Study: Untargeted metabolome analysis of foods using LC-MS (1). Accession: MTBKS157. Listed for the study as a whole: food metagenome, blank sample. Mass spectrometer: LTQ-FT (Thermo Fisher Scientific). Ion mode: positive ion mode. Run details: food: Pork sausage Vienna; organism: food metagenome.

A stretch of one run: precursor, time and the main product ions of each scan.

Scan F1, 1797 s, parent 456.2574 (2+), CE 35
top: [398.934; 658.421]
high: [254.243; 602.394]
mid: [310.177; 350.389; 407.407; 505.403; 603.531; 659.455; 699.501]
low: [213.079; 255.321; 311.254; 399.888; 447.548; 660.475; 700.493]

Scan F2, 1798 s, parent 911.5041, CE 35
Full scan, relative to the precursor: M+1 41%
top: [894.626]
high: [755.419; 814.557; 893.793]
mid: [658.318; 717.452; 876.576]
low: [503.355; 659.435; 797.603; 798.705; 849.523; 853.735; 869.808; 895.652]

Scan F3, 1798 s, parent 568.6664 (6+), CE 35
top: [576.360; 757.235; 1974.879]
high: [505.311; 520.185; 632.387; 673.210; 1910.068; 1919.139; 1980.753; 2000.000]
mid: [432.455; 474.434; 558.019; 758.199; 841.300; 1870.163; 1901.867; 1929.894; 1932.118; 1944.609; 1949.499; 1952.052; 1963.953; 1987.368]
low: [520.831; 688.154; 695.823]

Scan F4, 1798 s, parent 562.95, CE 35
top: [479.342]
high: [512.068]
mid: [447.153; 479.955; 506.077; 513.158; 533.826]
low: [406.834; 439.305; 475.694; 526.130; 547.126]

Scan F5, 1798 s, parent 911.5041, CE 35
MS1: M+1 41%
top: [894.664; 895.544]
high: [658.406; 815.604]
mid: [659.593; 814.731; 896.423]
low: [361.107; 407.438; 717.260; 756.309; 797.388; 798.439; 885.919; 893.760]

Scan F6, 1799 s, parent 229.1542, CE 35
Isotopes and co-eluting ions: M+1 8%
top: [115.912]
low: [85.932]

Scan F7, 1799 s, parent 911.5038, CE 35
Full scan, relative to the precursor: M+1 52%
top: [893.673; 894.618]
high: [814.584]
mid: [658.394; 755.482; 797.509; 895.643]
low: [505.479; 682.399; 717.558; 796.681; 852.595; 867.791]

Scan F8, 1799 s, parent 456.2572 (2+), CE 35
top: [399.122]
high: [350.638; 603.476; 659.469]
mid: [254.090; 255.214; 310.241; 399.892; 407.325; 505.408; 602.435; 658.453; 660.423; 700.554]
low: [213.148; 311.319; 351.392; 408.298; 506.484; 604.463; 699.465]

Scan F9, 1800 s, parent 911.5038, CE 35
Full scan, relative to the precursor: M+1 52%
top: [894.733; 895.575]
high: [814.643; 815.655; 893.853]
mid: [658.395; 659.498; 755.381; 756.466]
low: [505.482; 561.443; 718.564; 797.404; 798.625; 851.607; 896.677]

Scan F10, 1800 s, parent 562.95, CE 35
top: [512.166; 554.022]
high: [367.367; 404.797; 514.501; 544.947]
mid: [219.196; 507.673]

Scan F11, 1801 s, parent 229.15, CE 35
top: [115.937]

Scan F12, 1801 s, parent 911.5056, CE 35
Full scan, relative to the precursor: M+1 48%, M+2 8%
top: [894.631; 895.566]
high: [815.611]
mid: [658.443; 659.492; 755.424; 756.569; 797.593; 814.600; 893.612]
low: [505.417; 562.284; 798.582; 851.615; 852.690; 896.582]

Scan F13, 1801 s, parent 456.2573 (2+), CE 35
top: [399.111]
high: [254.148; 658.515; 659.490]
mid: [255.224; 310.219; 350.605; 400.037; 407.274; 505.358; 602.430; 603.440; 660.376; 699.516; 700.504]
low: [213.072; 311.301; 408.281; 447.758; 506.462; 604.340; 701.532]

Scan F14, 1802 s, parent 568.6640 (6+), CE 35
top: [1992.234]
mid: [1937.452; 1971.556; 1978.384; 1994.562; 1999.039]
low: [576.265; 632.479; 757.220; 1770.211; 1844.706; 1904.802; 1956.243; 1974.012; 1997.403]

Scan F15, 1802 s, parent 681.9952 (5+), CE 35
top: [1888.918; 1980.677]
high: [1869.236]
mid: [1917.894; 1950.669; 1959.340; 1971.746; 1974.410; 1991.565; 1995.035]
low: [576.390; 632.349; 1871.534; 1901.762; 1916.233; 1946.383; 1956.630; 1962.688; 1992.857; 1995.749]

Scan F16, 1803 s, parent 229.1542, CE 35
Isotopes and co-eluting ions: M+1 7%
top: [115.893]
low: [85.983]

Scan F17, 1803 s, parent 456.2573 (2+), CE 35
top: [399.247; 659.461]
high: [254.089; 350.617; 603.481]
mid: [255.186; 310.239; 311.273; 399.880; 407.400; 447.957; 506.359; 602.456; 658.501; 660.517; 700.481]
low: [213.021; 351.427; 400.553; 408.458; 505.343; 525.473; 604.412; 699.476; 701.488]

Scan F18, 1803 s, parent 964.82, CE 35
top: [714.294; 943.355]
high: [888.803; 947.314; 948.537]
mid: [309.322; 403.811; 530.049; 789.374; 809.426; 905.466; 912.158; 922.850; 946.047]
low: [712.189; 923.456]

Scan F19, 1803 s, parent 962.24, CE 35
top: [872.371; 888.330]
high: [415.174; 863.021; 887.522; 934.782; 945.079]
mid: [296.237; 885.404; 898.152; 942.058]
low: [305.094; 413.135; 729.442]

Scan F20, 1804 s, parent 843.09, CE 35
top: [795.171; 817.877]
high: [814.513]
mid: [366.004; 511.687]

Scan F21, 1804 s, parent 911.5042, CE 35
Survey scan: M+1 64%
top: [895.646; 896.647]
high: [894.775]
mid: [659.470; 660.357; 756.483; 757.486; 815.546; 816.679]
low: [310.319; 407.289; 506.257; 604.561; 798.461; 799.521; 814.526; 869.960; 874.745]

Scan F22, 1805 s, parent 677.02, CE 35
top: [629.325]
high: [605.133; 608.092; 631.572]
mid: [252.901; 479.136; 513.412; 541.050; 570.446; 627.763; 647.503; 658.831; 668.533]
low: [345.810; 463.437; 464.342; 550.693; 602.122; 603.669; 606.527; 623.227; 641.451]

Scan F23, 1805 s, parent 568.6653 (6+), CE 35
top: [1932.748]
high: [1906.672; 1910.690; 1991.586]
mid: [576.203; 1845.648; 1900.423; 1930.418; 1989.537; 1993.518]
low: [464.417; 474.458; 673.587; 757.168; 1663.129; 1705.563; 1859.164; 1877.008; 1907.540; 1923.303; 1936.912; 1941.025; 1947.828; 1949.807; 1959.001; 1964.026; 1977.270; 1986.735]

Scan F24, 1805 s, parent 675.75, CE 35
top: [410.469]
high: [343.749; 392.267; 429.274; 563.041; 626.168; 628.742; 630.698; 640.460; 652.306; 659.170; 667.044]
mid: [346.367; 366.303; 382.195; 427.221; 499.929; 522.458; 539.852; 570.407; 571.252; 577.366; 591.106; 592.604; 605.110; 617.603; 639.491; 657.798]

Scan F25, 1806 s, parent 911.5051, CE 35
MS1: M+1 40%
top: [895.656]
high: [896.726]
mid: [659.544; 660.389; 756.578; 757.497; 815.503; 816.458; 894.604]
low: [310.174; 603.548; 717.558; 797.400; 798.861; 814.668; 854.373; 870.366; 877.713]

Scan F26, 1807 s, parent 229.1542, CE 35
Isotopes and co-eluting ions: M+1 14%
top: [115.979; 117.040]
low: [69.999]

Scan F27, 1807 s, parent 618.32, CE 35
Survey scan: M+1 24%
top: [464.256]
mid: [367.159; 503.297]
low: [270.029; 349.427; 520.290; 582.948; 585.726; 598.304; 600.487; 605.901; 608.855]

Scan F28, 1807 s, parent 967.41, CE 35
top: [894.295]
high: [851.365; 865.055; 878.945]

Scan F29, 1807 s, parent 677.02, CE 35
top: [605.237]
high: [540.293; 606.201; 632.318; 635.479; 651.455]
mid: [362.859; 464.412; 472.392; 563.357; 566.728; 586.163; 619.750; 629.642; 659.113]
low: [386.325; 392.403; 410.214; 411.423; 538.072; 544.400; 548.130; 561.714; 581.546; 629.012; 630.529; 646.090; 660.276]

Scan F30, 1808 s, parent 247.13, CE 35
top: [229.024]
mid: [201.069; 210.892]
low: [182.879; 212.042]
